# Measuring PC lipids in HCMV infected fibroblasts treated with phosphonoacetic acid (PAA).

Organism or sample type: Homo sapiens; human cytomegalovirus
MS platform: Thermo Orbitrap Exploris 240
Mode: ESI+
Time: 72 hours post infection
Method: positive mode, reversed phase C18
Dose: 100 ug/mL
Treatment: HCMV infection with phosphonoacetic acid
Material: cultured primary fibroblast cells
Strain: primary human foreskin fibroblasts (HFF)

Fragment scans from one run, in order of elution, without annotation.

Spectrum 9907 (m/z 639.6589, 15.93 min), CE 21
71.893 12
102.128 100
184.155 11
227.006 12
251.184 12
375.863 11
390.703 11
538.541 20
594.453 12
639.658 28

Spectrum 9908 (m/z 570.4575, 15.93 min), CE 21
84.866 16
103.120 18
110.959 17
133.086 25
258.708 18
264.148 19
371.227 30
549.174 21
570.460 100

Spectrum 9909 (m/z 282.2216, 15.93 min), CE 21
55.996 4
192.201 4
282.222 100

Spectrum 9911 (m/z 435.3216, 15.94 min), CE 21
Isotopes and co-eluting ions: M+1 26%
51.226 28
59.100 25
70.494 24
72.734 29
80.457 31
84.717 27
112.808 27
135.247 38
166.649 26
311.957 26
335.193 26
435.324 100

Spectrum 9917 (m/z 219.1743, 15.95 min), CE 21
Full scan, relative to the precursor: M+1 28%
64.927 2
103.944 2
105.911 2
177.091 2
193.911 2
208.034 2
219.174 100

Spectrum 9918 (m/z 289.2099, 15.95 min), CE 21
71.293 13
79.660 11
88.112 100
95.568 10
98.207 11
243.571 13
274.285 12

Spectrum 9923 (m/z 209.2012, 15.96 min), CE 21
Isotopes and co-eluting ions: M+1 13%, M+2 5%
149.023 4
167.034 1
209.201 100

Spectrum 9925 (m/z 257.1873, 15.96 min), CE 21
59.919 1
60.922 1
123.105 1
176.896 1
194.009 1
195.013 3
196.005 1
202.065 1
203.085 5
257.188 100

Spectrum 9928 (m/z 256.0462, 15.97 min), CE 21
88.076 7
125.107 8
194.009 59
256.046 100

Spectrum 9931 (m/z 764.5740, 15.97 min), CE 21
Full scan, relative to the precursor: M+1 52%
102.128 100
764.574 36

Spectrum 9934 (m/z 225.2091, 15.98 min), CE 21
83.086 9
88.112 13
100.112 100
102.128 94

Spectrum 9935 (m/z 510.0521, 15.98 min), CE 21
62.923 100
66.719 95
67.809 86
187.721 97
190.884 85
239.329 92
414.214 95

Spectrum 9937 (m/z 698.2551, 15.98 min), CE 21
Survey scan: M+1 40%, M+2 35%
149.045 25
225.043 35
239.095 33
295.105 23
313.298 18
362.195 15
369.121 36
446.786 17
677.959 19
698.256 100

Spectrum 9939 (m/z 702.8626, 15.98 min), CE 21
81.985 46
133.086 45
158.964 100
166.140 45
166.918 42
277.086 45
427.056 39
430.914 56
680.601 46

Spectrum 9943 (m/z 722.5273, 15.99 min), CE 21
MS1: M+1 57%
89.919 2
119.015 2
137.035 2
201.772 2
203.063 3
217.077 2
232.141 2
276.044 2
495.265 7
513.567 3
539.302 3
551.328 21
607.391 27
663.453 30
722.526 100

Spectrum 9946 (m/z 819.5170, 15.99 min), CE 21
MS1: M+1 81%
105.133 56
107.093 51
148.812 48
156.175 100
576.477 51

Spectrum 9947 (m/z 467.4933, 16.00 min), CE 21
74.096 87
82.881 68
95.890 70
115.067 65
146.980 70
239.254 69
302.091 100
339.839 71

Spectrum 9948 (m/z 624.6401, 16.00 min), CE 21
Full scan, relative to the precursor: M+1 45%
70.987 15
88.112 100
110.922 13
122.902 17
147.013 12
345.144 13
513.255 30
566.571 21

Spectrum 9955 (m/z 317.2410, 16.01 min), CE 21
53.075 8
102.128 100
219.965 7

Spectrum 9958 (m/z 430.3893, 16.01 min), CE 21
60.081 14
64.977 13
98.984 8
158.964 100
360.029 6
430.389 9

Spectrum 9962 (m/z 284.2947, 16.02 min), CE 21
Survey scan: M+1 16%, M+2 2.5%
284.056 1
284.295 100

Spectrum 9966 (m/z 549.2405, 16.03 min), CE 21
74.096 62
171.100 65
404.134 79
413.267 100
443.040 61

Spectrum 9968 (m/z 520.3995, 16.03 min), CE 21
55.916 59
72.910 60
76.979 64
102.128 100
180.011 52
209.871 64
221.923 53
343.176 56
505.385 66

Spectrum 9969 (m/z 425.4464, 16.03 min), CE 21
77.900 68
158.149 53
158.964 100
163.050 57
189.089 56
239.775 51
256.104 65

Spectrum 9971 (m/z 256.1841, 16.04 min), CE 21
125.107 1
194.009 4
256.184 100

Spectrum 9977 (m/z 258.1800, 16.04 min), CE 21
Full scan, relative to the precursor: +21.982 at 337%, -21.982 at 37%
99.881 4
182.161 4
196.005 9
258.179 100

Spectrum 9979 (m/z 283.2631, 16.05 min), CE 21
84.869 7
89.060 7
95.925 6
151.936 6
246.735 6
283.263 100

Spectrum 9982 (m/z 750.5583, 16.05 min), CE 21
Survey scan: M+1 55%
88.112 100
750.558 53

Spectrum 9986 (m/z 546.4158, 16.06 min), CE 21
86.080 34
156.139 100
180.965 35
411.099 38

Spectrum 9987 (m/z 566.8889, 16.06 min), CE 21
60.052 43
88.112 43
96.956 32
158.964 100
281.296 43
282.279 58
282.298 62
283.283 86
299.307 98
300.309 37
310.310 48
310.331 65
311.314 66
328.341 68
337.773 34
405.286 39
408.934 34
430.913 90
505.778 36

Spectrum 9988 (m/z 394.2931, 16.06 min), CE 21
55.041 29
104.059 30
104.887 29
105.879 35
150.027 42
209.117 100
209.824 27
320.332 29
394.298 50

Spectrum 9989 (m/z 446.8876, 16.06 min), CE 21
63.927 37
149.024 64
167.034 51
174.938 100
205.758 35
213.160 39
332.085 46

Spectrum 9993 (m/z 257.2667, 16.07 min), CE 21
67.092 1
95.130 1
161.982 1
195.013 3
196.005 2
209.020 1
209.206 1
257.267 100

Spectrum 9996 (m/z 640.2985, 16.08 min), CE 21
102.128 100
103.131 31
141.164 15
384.287 15
538.540 19

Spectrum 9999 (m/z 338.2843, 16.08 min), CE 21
111.117 6
256.263 73
303.305 11
321.314 16
338.286 100

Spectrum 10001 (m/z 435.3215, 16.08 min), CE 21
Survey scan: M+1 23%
56.986 28
104.961 33
194.082 30
385.218 30
390.772 27
435.327 100

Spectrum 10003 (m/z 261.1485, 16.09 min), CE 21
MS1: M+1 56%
65.737 88
70.820 82
83.821 95
120.537 100
239.530 91

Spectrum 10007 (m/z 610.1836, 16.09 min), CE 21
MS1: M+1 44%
73.047 9
81.021 9
119.850 10
144.182 10
221.084 13
236.246 9
239.095 10
355.070 75
537.541 10
610.184 100

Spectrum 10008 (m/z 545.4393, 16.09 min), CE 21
105.916 23
156.138 100
260.805 29
468.748 24
483.762 27

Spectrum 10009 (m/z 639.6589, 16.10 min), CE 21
102.128 100
103.131 15
168.899 12
197.882 13
300.837 12
475.337 14
538.541 24
574.006 15
639.659 25

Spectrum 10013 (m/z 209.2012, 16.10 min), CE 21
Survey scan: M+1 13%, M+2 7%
149.023 5
167.034 1
209.201 100

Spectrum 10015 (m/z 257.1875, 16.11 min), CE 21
60.968 1
165.162 1
172.852 1
194.010 1
195.013 2
196.005 2
257.188 100

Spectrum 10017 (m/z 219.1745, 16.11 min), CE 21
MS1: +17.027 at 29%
71.082 2
84.042 2
143.068 2
169.174 2
177.091 2
203.086 10
219.174 100

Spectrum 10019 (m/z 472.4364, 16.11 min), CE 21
102.128 100
115.460 32
121.318 31
153.334 29
344.090 31
386.490 30
437.178 33

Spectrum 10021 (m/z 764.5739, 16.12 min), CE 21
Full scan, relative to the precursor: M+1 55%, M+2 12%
102.128 100
764.574 35

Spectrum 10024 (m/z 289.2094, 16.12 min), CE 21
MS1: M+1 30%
57.069 13
63.897 13
74.952 14
88.112 100
121.110 13

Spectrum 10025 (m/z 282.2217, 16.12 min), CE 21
67.926 4
81.945 4
121.051 5
174.118 5
239.263 4
282.221 100

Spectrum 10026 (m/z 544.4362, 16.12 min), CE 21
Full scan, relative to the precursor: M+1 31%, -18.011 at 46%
58.995 59
64.977 76
107.913 63
227.084 100
417.779 57

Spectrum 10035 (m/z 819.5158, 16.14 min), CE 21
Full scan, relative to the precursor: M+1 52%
156.175 100
224.077 81
643.205 91

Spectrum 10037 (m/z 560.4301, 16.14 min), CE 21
121.843 34
125.857 40
158.963 46
170.154 100

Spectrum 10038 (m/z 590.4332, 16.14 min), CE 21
64.977 19
102.128 100
356.337 20
431.381 17
476.351 17
514.145 18
590.430 46

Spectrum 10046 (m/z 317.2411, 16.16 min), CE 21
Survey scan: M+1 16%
102.128 100
159.005 9
231.913 9

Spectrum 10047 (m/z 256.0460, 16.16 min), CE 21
125.107 10
194.009 64
256.046 100

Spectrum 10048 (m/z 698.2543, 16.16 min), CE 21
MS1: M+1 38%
96.922 19
102.128 29
149.045 24
156.181 16
200.836 16
221.084 41
225.043 31
239.095 30
250.811 19
295.104 28
328.216 20
369.122 29
561.119 17
698.257 100

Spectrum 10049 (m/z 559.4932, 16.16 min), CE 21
84.079 37
87.866 37
141.061 48
146.885 39
160.796 36
170.154 38
202.090 65
374.173 41
475.397 52
517.445 100
518.270 42
518.541 43

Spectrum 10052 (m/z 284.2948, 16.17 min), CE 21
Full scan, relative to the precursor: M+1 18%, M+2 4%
88.076 1
284.295 100

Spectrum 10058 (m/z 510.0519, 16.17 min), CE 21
102.128 100
142.039 63
145.971 58
256.199 66
273.078 67
311.016 79
490.738 59

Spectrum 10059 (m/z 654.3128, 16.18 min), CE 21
88.112 100
89.115 27
135.150 18
284.716 17
325.790 18
394.048 16
397.363 22
527.161 19

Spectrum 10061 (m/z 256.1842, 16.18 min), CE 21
125.107 1
174.106 1
194.009 4
256.184 100

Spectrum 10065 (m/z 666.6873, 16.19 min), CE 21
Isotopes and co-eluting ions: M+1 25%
81.887 5
102.128 100
127.115 5
144.986 5
296.317 6
494.703 5
554.336 11
565.566 11
574.638 6
581.226 5
610.397 7
649.498 5
662.377 6
666.687 20

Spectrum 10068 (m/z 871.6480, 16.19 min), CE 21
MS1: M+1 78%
104.930 9
146.831 10
162.820 10
169.901 9
209.201 100
277.815 9
337.393 10
340.395 11
398.143 10

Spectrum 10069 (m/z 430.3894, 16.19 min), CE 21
60.081 9
64.977 7
85.090 4
98.984 5
158.964 100
191.224 4
241.206 6
279.075 5
369.735 4
430.390 9

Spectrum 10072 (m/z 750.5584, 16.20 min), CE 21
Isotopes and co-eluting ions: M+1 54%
88.112 100
750.558 52
